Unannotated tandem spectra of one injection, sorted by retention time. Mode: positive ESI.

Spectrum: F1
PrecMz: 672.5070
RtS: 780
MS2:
• 107.0900 : 3
• 178.0509 : 3
• 230.0882 : 3
• 231.0820 : 3
• 236.2427 : 5
• 254.2449 : 3
• 284.2259 : 2
• 300.2013 : 2
• 344.2934 : 2
• 358.3160 : 2
• 372.2673 : 3
• 386.7318 : 2
• 415.3442 : 2
• 423.3098 : 2
• 436.2867 : 4
• 438.2985 : 6
• 449.8463 : 2
• 470.7760 : 2
• 530.5316 : 3
• 545.0780 : 2
• 550.8431 : 2
• 561.9411 : 2
• 573.4067 : 2
• 574.2543 : 2
• 595.4945 : 3
• 612.5204 : 5
• 636.4976 : 2
• 637.0444 : 2
• 653.4894 : 2
• 653.5364 : 3
• 654.4968 : 54
• 655.5016 : 21
• 656.5047 : 11
• 657.5329 : 2
• 661.4661 : 2
• 672.5066 : 100

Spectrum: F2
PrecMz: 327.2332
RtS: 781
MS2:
• 98.9844 : 9
• 107.0612 : 9
• 107.0859 : 10
• 109.1029 : 11
• 111.0445 : 9
• 117.9629 : 10
• 132.0314 : 9
• 134.0605 : 13
• 135.0866 : 9
• 137.1343 : 10
• 139.1083 : 8
• 146.1055 : 11
• 153.0088 : 10
• 168.0990 : 9
• 174.9931 : 9
• 183.8072 : 10
• 190.1618 : 11
• 192.8762 : 18
• 207.1224 : 9
• 210.8957 : 10
• 217.1347 : 12
• 220.8705 : 9
• 229.0811 : 9
• 230.8777 : 9
• 233.9011 : 10
• 237.9134 : 9
• 243.8826 : 8
• 246.8782 : 10
• 257.8861 : 9
• 258.0202 : 9
• 272.2045 : 8
• 274.0540 : 9
• 315.2357 : 13
• 325.1832 : 16
• 325.2214 : 16
• 327.2325 : 100

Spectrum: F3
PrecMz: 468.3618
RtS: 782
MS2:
• 119.0999 : 7
• 122.1025 : 6
• 140.0711 : 7
• 148.0798 : 6
• 150.0188 : 6
• 160.0368 : 6
• 161.9832 : 7
• 162.0591 : 6
• 178.0640 : 7
• 186.0689 : 29
• 191.0041 : 6
• 200.0694 : 13
• 207.0267 : 7
• 215.0453 : 7
• 221.1096 : 7
• 224.1050 : 6
• 232.2023 : 6
• 286.0045 : 8
• 305.2839 : 12
• 315.3095 : 6
• 318.1005 : 6
• 322.1870 : 7
• 332.2764 : 7
• 351.2173 : 7
• 356.2615 : 8
• 357.2630 : 14
• 367.2849 : 6
• 374.2719 : 10
• 375.2647 : 8
• 395.3594 : 7
• 408.4736 : 7
• 433.7403 : 7
• 452.2813 : 8
• 466.3832 : 10
• 466.4416 : 15
• 468.3641 : 100

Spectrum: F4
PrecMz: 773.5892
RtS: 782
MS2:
• 128.0735 : 5
• 178.0498 : 5
• 333.1792 : 6
• 349.1950 : 5
• 358.3141 : 20
• 359.3172 : 20
• 360.3297 : 37
• 361.3320 : 15
• 382.3166 : 23
• 397.2670 : 6
• 400.3247 : 56
• 401.3314 : 19
• 402.3314 : 8
• 414.2681 : 19
• 415.2749 : 9
• 416.2821 : 11
• 417.2881 : 7
• 478.3230 : 5
• 536.5083 : 5
• 578.5352 : 56
• 579.5389 : 17
• 580.5391 : 8
• 674.5572 : 11
• 697.5714 : 5
• 730.9590 : 5
• 735.5435 : 7
• 741.5681 : 8
• 753.6664 : 5
• 754.5576 : 8
• 755.5794 : 9
• 757.6064 : 5
• 770.5302 : 13
• 770.5689 : 7
• 771.1441 : 6
• 771.5755 : 46
• 773.5912 : 100

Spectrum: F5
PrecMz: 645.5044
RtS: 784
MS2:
• 136.0375 : 2
• 172.1144 : 2
• 178.0676 : 2
• 195.1135 : 3
• 199.0310 : 2
• 229.1347 : 2
• 247.1779 : 2
• 311.1404 : 2
• 324.7320 : 2
• 355.2627 : 3
• 364.2963 : 2
• 371.1956 : 3
• 371.3182 : 2
• 372.2612 : 3
• 381.1575 : 2
• 410.2386 : 2
• 451.2250 : 2
• 476.7847 : 2
• 491.3079 : 3
• 510.6650 : 2
• 519.8242 : 2
• 554.5055 : 2
• 611.5067 : 2
• 625.4589 : 2
• 625.5938 : 2
• 626.4647 : 2
• 626.5639 : 2
• 627.4940 : 56
• 627.8203 : 2
• 628.4955 : 32
• 628.5700 : 2
• 629.5048 : 9
• 630.4567 : 3
• 642.5623 : 2
• 643.4935 : 4
• 645.5048 : 100

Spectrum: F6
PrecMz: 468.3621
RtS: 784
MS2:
• 110.1203 : 12
• 132.0448 : 20
• 156.9915 : 10
• 160.0446 : 16
• 162.9104 : 12
• 166.0486 : 10
• 186.0659 : 25
• 187.0848 : 11
• 196.0629 : 16
• 198.0901 : 12
• 199.1098 : 11
• 201.1541 : 11
• 202.0036 : 12
• 204.0740 : 10
• 211.1452 : 10
• 231.0554 : 10
• 234.9848 : 14
• 236.2755 : 10
• 305.2845 : 12
• 306.2888 : 12
• 320.2059 : 10
• 348.2588 : 16
• 356.2529 : 14
• 374.2694 : 21
• 388.3197 : 11
• 397.1156 : 10
• 418.3180 : 11
• 430.3394 : 11
• 448.3154 : 11
• 449.2553 : 11
• 452.2540 : 11
• 452.3548 : 14
• 462.2700 : 11
• 466.2944 : 12
• 466.4454 : 15
• 468.3583 : 100

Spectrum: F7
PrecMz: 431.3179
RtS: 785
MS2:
• 91.0513 : 1
• 104.0457 : 1
• 109.1020 : 1
• 110.1056 : 1
• 119.0858 : 2
• 123.0790 : 1
• 125.0588 : 1
• 133.1059 : 1
• 134.0591 : 1
• 135.1125 : 1
• 137.0971 : 4
• 151.1136 : 1
• 153.0444 : 1
• 160.0399 : 2
• 161.0431 : 1
• 161.0990 : 1
• 161.1339 : 1
• 165.0923 : 31
• 166.0952 : 7
• 167.0991 : 1
• 175.1525 : 1
• 177.0899 : 1
• 178.0536 : 1
• 179.1121 : 1
• 184.8915 : 1
• 205.1227 : 2
• 206.1254 : 1
• 264.1441 : 1
• 303.2655 : 1
• 309.2635 : 1
• 315.7006 : 1
• 349.3195 : 1
• 350.3153 : 1
• 371.2930 : 1
• 393.7987 : 1
• 431.3175 : 100

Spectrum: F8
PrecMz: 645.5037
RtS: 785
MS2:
• 102.0562 : 4
• 144.0604 : 3
• 152.8411 : 3
• 153.0206 : 3
• 154.0476 : 4
• 192.0628 : 3
• 196.0602 : 4
• 210.0689 : 3
• 258.1920 : 3
• 277.1550 : 3
• 319.3027 : 3
• 331.2376 : 3
• 356.2709 : 5
• 383.7148 : 3
• 395.9831 : 3
• 407.2792 : 3
• 409.3448 : 4
• 437.7890 : 3
• 458.7715 : 3
• 460.2970 : 3
• 521.1523 : 3
• 576.4015 : 3
• 579.3605 : 4
• 595.5042 : 3
• 624.5740 : 4
• 625.4734 : 4
• 626.5948 : 3
• 626.7292 : 3
• 627.4959 : 52
• 628.4944 : 42
• 629.4966 : 9
• 630.4919 : 4
• 643.4960 : 4
• 643.5264 : 5
• 643.5714 : 3
• 645.5037 : 100

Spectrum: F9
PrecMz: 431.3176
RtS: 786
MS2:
• 95.0868 : 1
• 109.1010 : 1
• 119.0877 : 1
• 132.0439 : 1
• 133.1029 : 1
• 134.0606 : 1
• 135.0303 : 1
• 136.0415 : 1
• 137.0945 : 1
• 138.1030 : 1
• 151.0743 : 1
• 153.0448 : 1
• 154.0499 : 1
• 160.0407 : 3
• 161.0440 : 1
• 163.0769 : 1
• 165.0923 : 11
• 166.0952 : 2
• 167.0962 : 1
• 176.0724 : 1
• 178.0509 : 1
• 205.1202 : 1
• 279.2668 : 1
• 349.3139 : 1
• 350.3134 : 1
• 371.2974 : 1
• 429.3838 : 1
• 431.3168 : 100

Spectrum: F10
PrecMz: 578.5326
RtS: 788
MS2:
• 130.0736 : 1
• 149.0263 : 1
• 160.0402 : 1
• 213.1013 : 1
• 293.0888 : 1
• 303.2724 : 1
• 334.0632 : 1
• 366.2208 : 1
• 369.9428 : 1
• 370.3155 : 1
• 377.1782 : 1
• 384.3278 : 1
• 392.1937 : 1
• 419.3413 : 1
• 430.4654 : 1
• 447.4982 : 1
• 451.3075 : 1
• 460.3235 : 1
• 478.3245 : 1
• 488.5383 : 1
• 504.2998 : 1
• 518.3140 : 1
• 520.3439 : 1
• 533.5298 : 1
• 539.2936 : 1
• 545.4489 : 1
• 558.3997 : 1
• 560.8071 : 1
• 561.4337 : 1
• 562.5241 : 1
• 563.4601 : 2
• 564.4595 : 1
• 576.3868 : 1
• 576.5176 : 1
• 576.8933 : 1
• 578.5322 : 100

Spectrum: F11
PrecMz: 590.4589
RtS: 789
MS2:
• 119.0863 : 4
• 123.1143 : 4
• 152.0804 : 2
• 154.0472 : 3
• 167.0927 : 3
• 195.0766 : 2
• 215.1228 : 2
• 263.0074 : 3
• 287.1300 : 2
• 299.1403 : 8
• 300.1370 : 6
• 301.1544 : 15
• 302.1579 : 9
• 303.2932 : 3
• 336.6550 : 3
• 343.1643 : 3
• 416.3662 : 5
• 455.3644 : 2
• 466.2455 : 3
• 466.4085 : 3
• 530.3358 : 3
• 534.4644 : 2
• 556.5121 : 3
• 558.4930 : 2
• 572.4481 : 85
• 573.4516 : 39
• 574.5009 : 24
• 575.4620 : 3
• 575.5045 : 10
• 576.1909 : 2
• 576.5146 : 56
• 577.5160 : 3
• 587.4227 : 3
• 588.4363 : 7
• 588.5324 : 6
• 590.4604 : 100

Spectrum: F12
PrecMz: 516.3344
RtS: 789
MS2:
• 132.0442 : 13
• 133.0453 : 2
• 134.0610 : 35
• 135.0617 : 3
• 140.0679 : 3
• 144.0570 : 5
• 145.0589 : 2
• 153.0431 : 2
• 160.0403 : 100
• 161.0428 : 10
• 162.0535 : 4
• 166.0528 : 3
• 176.0695 : 3
• 178.0506 : 65
• 178.0792 : 4
• 179.0560 : 8
• 180.0663 : 4
• 196.0612 : 19
• 197.0602 : 2
• 202.0861 : 2
• 213.2438 : 2
• 220.0614 : 2
• 220.0962 : 2
• 222.0789 : 2
• 236.2406 : 5
• 237.2379 : 2
• 238.0721 : 58
• 239.0767 : 8
• 242.1166 : 2
• 354.3136 : 2
• 372.2553 : 3
• 412.2842 : 3
• 440.3051 : 2
• 513.4864 : 2
• 514.3139 : 2
• 514.5002 : 15

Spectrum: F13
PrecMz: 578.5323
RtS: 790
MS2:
• 136.0405 : 1
• 175.1097 : 1
• 200.0704 : 1
• 235.1756 : 1
• 242.0833 : 1
• 258.1064 : 1
• 260.0905 : 1
• 284.0898 : 1
• 295.1714 : 1
• 302.1105 : 1
• 370.3179 : 1
• 371.3086 : 1
• 380.2945 : 1
• 384.3226 : 1
• 394.2785 : 1
• 430.3661 : 1
• 520.3312 : 1
• 537.3128 : 1
• 540.3078 : 1
• 561.4399 : 1
• 563.4597 : 2
• 564.4637 : 1
• 576.3694 : 1
• 576.5137 : 1
• 578.5326 : 100

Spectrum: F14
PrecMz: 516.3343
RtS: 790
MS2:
• 104.0509 : 4
• 116.0490 : 1
• 132.0450 : 10
• 133.0480 : 1
• 134.0602 : 32
• 135.0620 : 4
• 144.0565 : 4
• 153.0467 : 1
• 160.0400 : 100
• 161.0414 : 10
• 162.0513 : 2
• 163.1520 : 1
• 176.0731 : 2
• 178.0505 : 43
• 179.0544 : 7
• 180.0622 : 3
• 194.0822 : 2
• 196.0620 : 10
• 197.0645 : 3
• 238.0719 : 45
• 238.1254 : 2
• 239.0747 : 7
• 347.1410 : 2
• 354.2423 : 1
• 359.1855 : 1
• 372.2555 : 4
• 403.2029 : 2
• 403.2401 : 2
• 404.2045 : 1
• 438.3005 : 2
• 441.7473 : 1
• 497.3543 : 2
• 513.3807 : 1
• 514.3130 : 2
• 514.5005 : 18
• 516.3322 : 2

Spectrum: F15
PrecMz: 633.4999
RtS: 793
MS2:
• 160.0395 : 1
• 212.2378 : 2
• 214.2429 : 1
• 317.0923 : 1
• 320.2503 : 1
• 328.3050 : 1
• 332.2718 : 2
• 333.1229 : 1
• 347.3044 : 1
• 406.0919 : 1
• 432.6823 : 1
• 436.3134 : 1
• 438.2946 : 1
• 443.3402 : 1
• 537.4069 : 1
• 552.5124 : 2
• 553.5125 : 1
• 556.5004 : 1
• 558.4991 : 1
• 600.5359 : 1
• 612.5396 : 1
• 613.4749 : 31
• 614.4785 : 20
• 615.1263 : 1
• 615.4892 : 53
• 615.5872 : 2
• 616.2335 : 1
• 616.4933 : 28
• 617.4981 : 5
• 618.5067 : 1
• 630.4843 : 2
• 630.5391 : 1
• 630.8734 : 1
• 631.4130 : 1
• 631.4848 : 45
• 633.5014 : 100

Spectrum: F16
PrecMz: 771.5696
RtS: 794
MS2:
• 133.0981 : 2
• 178.0505 : 4
• 203.1815 : 2
• 339.1403 : 2
• 340.2737 : 2
• 357.2787 : 8
• 358.2831 : 6
• 359.2815 : 2
• 360.3289 : 4
• 362.3018 : 2
• 398.3109 : 5
• 399.3069 : 2
• 400.3247 : 2
• 414.2673 : 2
• 416.2770 : 5
• 418.2926 : 2
• 489.2815 : 2
• 515.3359 : 2
• 534.5057 : 2
• 535.4939 : 2
• 546.3452 : 3
• 558.5057 : 4
• 559.5117 : 3
• 576.5141 : 18
• 577.5169 : 11
• 578.5232 : 4
• 579.5424 : 2
• 580.5439 : 4
• 674.5487 : 2
• 751.5339 : 2
• 753.5596 : 14
• 754.5637 : 6
• 768.5256 : 2
• 768.6104 : 2
• 769.5425 : 6
• 771.5696 : 100

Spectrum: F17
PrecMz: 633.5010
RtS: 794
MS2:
• 177.0878 : 1
• 196.0609 : 1
• 332.2686 : 2
• 333.1192 : 1
• 333.2808 : 1
• 349.1835 : 1
• 420.2845 : 1
• 461.3177 : 1
• 553.5168 : 1
• 573.3486 : 1
• 576.5190 : 1
• 612.4685 : 1
• 613.4749 : 14
• 614.4797 : 11
• 615.4894 : 53
• 615.5776 : 1
• 616.4938 : 22
• 617.4980 : 5
• 618.5018 : 1
• 630.4713 : 1
• 631.4865 : 21
• 631.6264 : 1
• 633.5006 : 100

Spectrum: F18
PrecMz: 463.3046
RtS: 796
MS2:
• 107.0890 : 11
• 133.1058 : 12
• 137.1400 : 10
• 138.1405 : 11
• 146.1042 : 10
• 149.0210 : 10
• 149.0453 : 11
• 151.1004 : 9
• 153.0418 : 9
• 154.0097 : 10
• 159.1239 : 10
• 160.0875 : 9
• 170.9911 : 16
• 173.0062 : 10
• 175.1068 : 10
• 178.0518 : 11
• 179.0851 : 11
• 186.9980 : 10
• 196.0712 : 9
• 197.2001 : 10
• 237.1300 : 10
• 241.1167 : 14
• 261.2533 : 28
• 302.1475 : 10
• 337.1575 : 10
• 342.1580 : 13
• 342.2068 : 10
• 360.2417 : 10
• 381.7837 : 11
• 400.2721 : 10
• 402.3309 : 9
• 403.2795 : 60
• 404.2873 : 15
• 419.2261 : 10
• 426.8016 : 9
• 463.3037 : 100

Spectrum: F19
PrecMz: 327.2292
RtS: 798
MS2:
• 61.9363 : 10
• 93.0723 : 8
• 96.0158 : 10
• 105.0723 : 9
• 111.0852 : 8
• 121.1062 : 9
• 123.1138 : 11
• 124.0906 : 9
• 132.0780 : 10
• 143.9735 : 9
• 156.9939 : 10
• 157.0978 : 9
• 159.0854 : 9
• 160.0723 : 9
• 160.0949 : 8
• 165.1211 : 10
• 165.1441 : 9
• 168.9850 : 9
• 171.1183 : 8
• 173.1028 : 10
• 180.8903 : 9
• 220.8636 : 15
• 222.8637 : 10
• 234.9067 : 9
• 235.1261 : 9
• 243.8829 : 13
• 244.8998 : 10
• 252.0182 : 9
• 256.2622 : 30
• 284.2899 : 13
• 285.2791 : 17
• 287.2806 : 10
• 307.2233 : 10
• 325.2136 : 13
• 325.2525 : 15
• 327.2300 : 100

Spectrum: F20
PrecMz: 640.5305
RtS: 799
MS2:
• 135.1180 : 1
• 236.2369 : 1
• 237.2330 : 1
• 376.3197 : 1
• 403.2316 : 1
• 468.3864 : 1
• 562.5128 : 1
• 580.2893 : 1
• 580.5089 : 63
• 581.5110 : 26
• 582.5151 : 7
• 582.5893 : 1
• 598.5193 : 1
• 637.4845 : 1
• 637.5323 : 1
• 638.4903 : 1
• 638.5488 : 6
• 640.5306 : 100

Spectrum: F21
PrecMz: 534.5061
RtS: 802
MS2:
• 121.0988 : 3
• 134.0612 : 5
• 134.0962 : 2
• 135.0987 : 2
• 135.1150 : 4
• 160.0416 : 3
• 178.0497 : 2
• 212.2322 : 2
• 236.2370 : 3
• 238.0690 : 3
• 252.2608 : 4
• 254.1998 : 2
• 254.2467 : 11
• 255.2510 : 6
• 265.2737 : 2
• 270.1565 : 2
• 272.9330 : 2
• 280.2609 : 3
• 291.0964 : 2
• 309.0022 : 2
• 321.1389 : 2
• 322.3061 : 2
• 326.2878 : 3
• 351.2915 : 2
• 391.4085 : 2
• 404.0019 : 2
• 419.3389 : 2
• 436.3822 : 2
• 450.3089 : 2
• 457.3195 : 2
• 462.2953 : 2
• 471.7023 : 2
• 478.8003 : 2
• 493.3802 : 2
• 531.5255 : 3
• 534.5043 : 100

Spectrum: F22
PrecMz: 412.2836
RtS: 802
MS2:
• 133.9805 : 2
• 135.0312 : 3
• 146.0255 : 3
• 154.0636 : 3
• 158.0602 : 4
• 160.0359 : 3
• 170.0592 : 3
• 172.0736 : 11
• 178.0512 : 4
• 186.0546 : 12
• 187.0571 : 2
• 196.0625 : 5
• 198.0550 : 38
• 198.0865 : 5
• 199.0591 : 11
• 200.0701 : 16
• 204.0627 : 5
• 209.0656 : 3
• 212.0732 : 3
• 216.0655 : 15
• 240.0980 : 4
• 268.1689 : 3
• 271.1689 : 2
• 289.6837 : 3
• 296.1723 : 3
• 310.1736 : 3
• 326.2238 : 3
• 347.0675 : 4
• 372.2912 : 4
• 375.0587 : 4
• 393.0647 : 3
• 394.2730 : 100
• 395.2765 : 29
• 396.2842 : 5
• 410.4699 : 7
• 412.2838 : 36

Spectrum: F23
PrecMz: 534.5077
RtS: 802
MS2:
• 108.0452 : 2
• 121.0985 : 2
• 134.0586 : 3
• 136.0473 : 2
• 137.0627 : 2
• 144.0781 : 2
• 153.0438 : 3
• 154.0531 : 3
• 198.1328 : 2
• 199.1441 : 2
• 212.2374 : 4
• 213.2421 : 3
• 215.0485 : 2
• 236.2365 : 3
• 238.0749 : 3
• 242.1200 : 2
• 254.2472 : 14
• 255.2518 : 3
• 280.2672 : 3
• 282.2752 : 2
• 306.1225 : 2
• 308.1625 : 2
• 322.3294 : 2
• 334.3045 : 2
• 336.8014 : 4
• 363.7868 : 3
• 372.2504 : 4
• 374.1655 : 2
• 386.4103 : 2
• 389.2561 : 2
• 394.3553 : 2
• 456.4073 : 2
• 518.3958 : 3
• 531.3889 : 2
• 531.5261 : 5
• 534.5052 : 100

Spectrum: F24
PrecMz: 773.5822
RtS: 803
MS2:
• 134.0619 : 5
• 160.0417 : 11
• 178.0512 : 15
• 278.2791 : 8
• 302.2841 : 8
• 313.2770 : 5
• 358.2971 : 6
• 361.3327 : 5
• 362.3044 : 10
• 363.3058 : 5
• 363.3483 : 4
• 382.3082 : 9
• 398.2743 : 6
• 400.3198 : 41
• 401.3225 : 13
• 402.3379 : 15
• 403.3395 : 7
• 416.2844 : 5
• 561.5181 : 6
• 576.5123 : 12
• 577.3759 : 4
• 578.5276 : 34
• 579.5315 : 13
• 580.5399 : 15
• 581.5469 : 5
• 674.5500 : 21
• 675.5477 : 9
• 743.5692 : 6
• 753.5558 : 6
• 754.3842 : 5
• 755.5640 : 8
• 756.5627 : 5
• 770.5244 : 4
• 771.4814 : 8
• 771.5602 : 21
• 773.5815 : 100

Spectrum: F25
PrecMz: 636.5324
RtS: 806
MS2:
• 121.0977 : 2
• 176.1068 : 2
• 196.0573 : 2
• 265.1239 : 1
• 332.2610 : 2
• 344.3011 : 1
• 380.3185 : 1
• 382.3041 : 2
• 398.3039 : 1
• 400.3247 : 1
• 401.3241 : 1
• 412.3257 : 2
• 413.2545 : 1
• 494.4746 : 1
• 520.5069 : 1
• 548.5126 : 2
• 558.5014 : 3
• 559.5031 : 3
• 560.5104 : 3
• 576.5141 : 5
• 577.5181 : 3
• 578.4966 : 2
• 579.4899 : 2
• 579.5324 : 2
• 580.5091 : 6
• 615.4827 : 18
• 616.4884 : 12
• 617.4933 : 7
• 618.5238 : 21
• 619.5255 : 6
• 620.5314 : 1
• 633.4949 : 26
• 634.5009 : 22
• 634.6084 : 1
• 634.6309 : 2
• 636.5331 : 100

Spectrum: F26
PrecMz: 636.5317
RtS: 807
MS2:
• 147.1141 : 1
• 155.1084 : 1
• 193.1114 : 2
• 211.2175 : 1
• 238.2594 : 1
• 278.2802 : 1
• 283.2518 : 2
• 283.2714 : 2
• 302.2793 : 1
• 328.2976 : 1
• 334.2815 : 2
• 338.2805 : 1
• 372.7241 : 1
• 382.3102 : 2
• 384.3256 : 2
• 385.3158 : 2
• 447.2965 : 1
• 472.3442 : 1
• 548.5153 : 2
• 558.4995 : 2
• 559.5024 : 1
• 576.5136 : 4
• 579.5209 : 3
• 580.5123 : 3
• 615.4853 : 23
• 615.6147 : 2
• 616.4899 : 16
• 617.4940 : 7
• 618.5215 : 17
• 619.5257 : 6
• 620.5274 : 2
• 630.8187 : 2
• 633.4952 : 26
• 633.8427 : 1
• 634.4994 : 29
• 636.5316 : 100

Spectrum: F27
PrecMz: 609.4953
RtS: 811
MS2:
• 102.0517 : 3
• 109.0616 : 3
• 155.1602 : 2
• 156.0106 : 2
• 159.1270 : 3
• 196.1350 : 2
• 234.0863 : 2
• 236.2310 : 2
• 236.2505 : 3
• 265.2821 : 2
• 320.2557 : 4
• 338.3105 : 2
• 346.3095 : 4
• 415.2034 : 3
• 483.3713 : 2
• 490.4197 : 2
• 504.4462 : 3
• 523.2801 : 2
• 532.4948 : 3
• 549.3651 : 2
• 552.5321 : 3
• 572.9116 : 2
• 574.4921 : 12
• 575.4985 : 6
• 588.4457 : 2
• 589.4686 : 37
• 589.5919 : 3
• 590.4716 : 21
• 591.4845 : 77
• 592.4908 : 41
• 593.4977 : 7
• 594.5018 : 3
• 606.5280 : 3
• 607.4798 : 52
• 607.5660 : 4
• 609.4943 : 100

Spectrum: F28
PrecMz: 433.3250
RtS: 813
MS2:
• 54.0435 : 3
• 92.0542 : 3
• 109.1009 : 3
• 114.0558 : 4
• 145.1051 : 5
• 154.0848 : 3
• 160.0363 : 8
• 160.0521 : 3
• 178.0843 : 4
• 192.1067 : 5
• 194.9893 : 3
• 196.9890 : 3
• 200.0744 : 6
• 201.0494 : 3
• 214.1359 : 3
• 216.1360 : 4
• 216.1888 : 4
• 230.0527 : 3
• 231.0184 : 4
• 243.0782 : 3
• 260.1591 : 3
• 260.1912 : 3
• 270.2158 : 4
• 291.1622 : 4
• 315.1805 : 5
• 331.2057 : 4
• 336.1953 : 3
• 351.3341 : 3
• 356.1080 : 3
• 382.3155 : 3
• 420.2874 : 4
• 430.3284 : 3
• 431.1765 : 13
• 431.2491 : 4
• 431.3456 : 3
• 433.3250 : 100

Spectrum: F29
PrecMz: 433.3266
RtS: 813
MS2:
• 118.0632 : 5
• 132.0427 : 9
• 135.0264 : 5
• 135.0610 : 6
• 136.0382 : 6
• 136.0741 : 12
• 146.0259 : 5
• 149.0224 : 9
• 160.0393 : 9
• 166.1584 : 5
• 178.0481 : 8
• 178.0835 : 7
• 180.0930 : 5
• 186.0547 : 8
• 205.1824 : 5
• 213.1306 : 6
• 217.0750 : 5
• 238.0654 : 6
• 247.8868 : 5
• 257.2209 : 7
• 306.1625 : 6
• 312.1212 : 5
• 315.1678 : 6
• 333.2277 : 6
• 334.1718 : 5
• 344.1247 : 7
• 355.8753 : 5
• 380.2552 : 5
• 388.0979 : 6
• 396.2619 : 7
• 401.0919 : 6
• 407.2780 : 5
• 414.2562 : 6
• 431.1766 : 17
• 431.3165 : 9
• 433.3259 : 100

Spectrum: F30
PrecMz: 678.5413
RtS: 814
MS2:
• 93.0754 : 3
• 134.0649 : 3
• 136.0770 : 3
• 141.0678 : 3
• 155.0535 : 3
• 155.1154 : 3
• 159.1318 : 3
• 161.1305 : 3
• 166.0918 : 3
• 196.0610 : 3
• 217.1277 : 3
• 231.0805 : 3
• 234.1437 : 5
• 236.2312 : 4
• 238.2482 : 3
• 246.1561 : 3
• 356.2694 : 3
• 357.2929 : 3
• 400.1649 : 3
• 442.3308 : 8
• 472.1181 : 3
• 502.3271 : 3
• 512.4189 : 3
• 603.5239 : 4
• 620.5259 : 3
• 622.5492 : 3
• 650.5640 : 4
• 659.5067 : 3
• 660.5194 : 3
• 661.5042 : 3
• 661.5377 : 4
• 661.6429 : 3
• 664.5580 : 3
• 676.0107 : 3
• 676.5319 : 12
• 678.5403 : 100

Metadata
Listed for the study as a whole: Homo sapiens, Rattus norvegicus
Instrument: maXis
Preparation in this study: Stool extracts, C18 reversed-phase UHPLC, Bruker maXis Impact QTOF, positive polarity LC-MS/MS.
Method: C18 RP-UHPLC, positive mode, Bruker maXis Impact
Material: stool
Title: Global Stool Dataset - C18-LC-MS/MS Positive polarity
